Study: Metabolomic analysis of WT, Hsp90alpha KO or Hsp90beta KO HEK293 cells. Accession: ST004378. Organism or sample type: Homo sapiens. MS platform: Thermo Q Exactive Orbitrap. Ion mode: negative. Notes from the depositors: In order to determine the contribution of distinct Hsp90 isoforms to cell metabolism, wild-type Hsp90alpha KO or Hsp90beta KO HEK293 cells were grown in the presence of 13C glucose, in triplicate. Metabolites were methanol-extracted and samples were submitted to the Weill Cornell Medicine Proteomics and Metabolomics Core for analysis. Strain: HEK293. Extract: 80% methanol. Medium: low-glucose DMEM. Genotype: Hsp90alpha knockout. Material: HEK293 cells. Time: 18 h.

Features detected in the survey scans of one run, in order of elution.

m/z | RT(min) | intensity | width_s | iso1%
304.944 | 13.90 | 3.5e4 | 13 | -
412.882 | 13.92 | 1.6e5 | 32 | -
209.978 | 13.92 | 4.5e4 | 20 | -
236.023 | 13.94 | 2.4e5 | 14 | -
465.982 | 13.94 | 1.5e5 | 18 | -
156.912 | 13.94 | 8.5e4 | 10 | -
209.030 | 13.94 | 7.9e4 | 34 | -
423.065 | 13.94 | 5.9e4 | 14 | -
119.039 | 13.94 | 3.8e4 | 9 | -
380.015 | 13.94 | 3.7e4 | 21 | -
195.008 | 13.96 | 4.2e5 | 13 | -
461.073 | 13.96 | 1.5e5 | 13 | -
594.098 | 13.96 | 8.5e4 | 16 | -
593.094 | 13.96 | 7.6e4 | 15 | -
459.066 | 13.96 | 7.0e4 | 11 | -
470.999 | 13.96 | 4.4e4 | 14 | -
239.067 | 13.96 | 4.2e4 | 106 | -
588.078 | 13.98 | 1.5e5 | 15 | 20
219.563 | 13.98 | 9.5e4 | 15 | -
165.041 | 13.98 | 5.5e4 | 255 | -
414.858 | 13.98 | 4.0e4 | 21 | -
172.142 | 13.98 | 3.9e4 | 35 | -
273.483 | 13.98 | 3.8e4 | 13 | -
306.999 | 13.98 | 3.5e4 | 14 | -
599.115 | 14.00 | 4.3e4 | 14 | -
461.028 | 14.00 | 4.1e4 | 10 | -
325.065 | 14.02 | 3.4e5 | 13 | 14
521.020 | 14.02 | 1.9e5 | 15 | 18
98.967 | 14.02 | 7.4e4 | 71 | -
373.065 | 14.02 | 5.6e4 | 15 | -
86.738 | 14.02 | 4.7e4 | 10 | -
499.037 | 14.02 | 4.4e4 | 14 | -
75.773 | 14.02 | 4.2e4 | 11 | -
144.111 | 14.02 | 3.7e4 | 33 | -
152.083 | 14.02 | 3.4e4 | 6 | -
423.043 | 14.04 | 3.1e5 | 13 | 14
607.177 | 14.04 | 1.9e5 | 10 | 28
400.067 | 14.04 | 1.5e5 | 15 | -
403.009 | 14.04 | 1.3e5 | 15 | -
130.061 | 14.04 | 9.7e4 | 10 | -
619.002 | 14.04 | 8.9e4 | 14 | -
629.161 | 14.04 | 6.6e4 | 8 | -
119.032 | 14.04 | 4.3e4 | 9 | -
727.143 | 14.04 | 3.9e4 | 6 | -
181.062 | 14.04 | 3.9e4 | 73 | -
640.985 | 14.04 | 3.8e4 | 10 | -
200.174 | 14.04 | 3.6e4 | 65 | -
543.002 | 14.07 | 5.5e4 | 14 | -
500.987 | 14.09 | 5.9e4 | 19 | -
259.036 | 14.09 | 4.5e4 | 68 | -
532.842 | 14.09 | 4.2e4 | 23 | -
167.010 | 14.09 | 3.4e4 | 35 | -
473.072 | 14.11 | 7.6e4 | 10 | -
434.865 | 14.11 | 6.7e4 | 25 | -
274.887 | 14.11 | 4.1e4 | 10 | -
153.056 | 14.11 | 3.8e4 | 245 | -
198.918 | 14.13 | 1.1e5 | 32 | -
298.932 | 14.13 | 6.1e4 | 27 | -
113.989 | 14.13 | 6.0e4 | 118 | -
638.036 | 14.13 | 5.5e4 | 16 | -
156.925 | 14.13 | 5.5e4 | 30 | -
280.036 | 14.13 | 4.5e4 | 61 | -
576.988 | 14.13 | 4.1e4 | 8 | -
457.027 | 14.13 | 3.7e4 | 6 | -
314.905 | 14.15 | 3.1e5 | 33 | -
359.050 | 14.15 | 2.7e5 | 10 | 11
353.004 | 14.15 | 1.4e5 | 11 | -
336.887 | 14.15 | 9.7e4 | 27 | -
170.977 | 14.15 | 9.3e4 | 15 | -
479.009 | 14.15 | 6.5e4 | 9 | -
198.959 | 14.15 | 4.7e4 | 58 | -
243.062 | 14.15 | 4.3e4 | 11 | -
154.928 | 14.17 | 1.6e5 | 29 | -
381.032 | 14.17 | 1.5e5 | 10 | -
283.055 | 14.17 | 1.2e5 | 11 | -
132.086 | 14.17 | 3.4e4 | 5 | -
289.068 | 14.19 | 1.6e5 | 10 | -
318.512 | 14.19 | 1.1e5 | 14 | -
119.039 | 14.19 | 4.5e4 | 11 | -
387.046 | 14.19 | 4.2e4 | 8 | -
223.020 | 14.19 | 3.9e4 | 25 | -
229.047 | 14.24 | 3.4e5 | 11 | -
88.988 | 14.24 | 2.4e5 | 58 | -
345.034 | 14.24 | 2.2e5 | 9 | -
474.076 | 14.24 | 1.2e5 | 10 | -
359.040 | 14.24 | 9.7e4 | 9 | -
367.016 | 14.24 | 8.4e4 | 8 | -
269.039 | 14.24 | 6.5e4 | 10 | -
471.066 | 14.24 | 5.8e4 | 8 | -
610.118 | 14.24 | 5.1e4 | 10 | -
116.973 | 14.24 | 4.7e4 | 59 | -
264.951 | 14.24 | 4.4e4 | 5 | -
354.061 | 14.26 | 3.4e5 | 25 | 12
267.962 | 14.26 | 8.0e4 | 8 | -
314.896 | 14.26 | 7.0e4 | 10 | -
292.915 | 14.26 | 4.4e4 | 19 | -
358.988 | 14.26 | 4.3e4 | 6 | -
91.031 | 14.26 | 4.2e4 | 19 | -
345.024 | 14.28 | 1.7e5 | 9 | -
216.919 | 14.28 | 1.5e5 | 19 | -
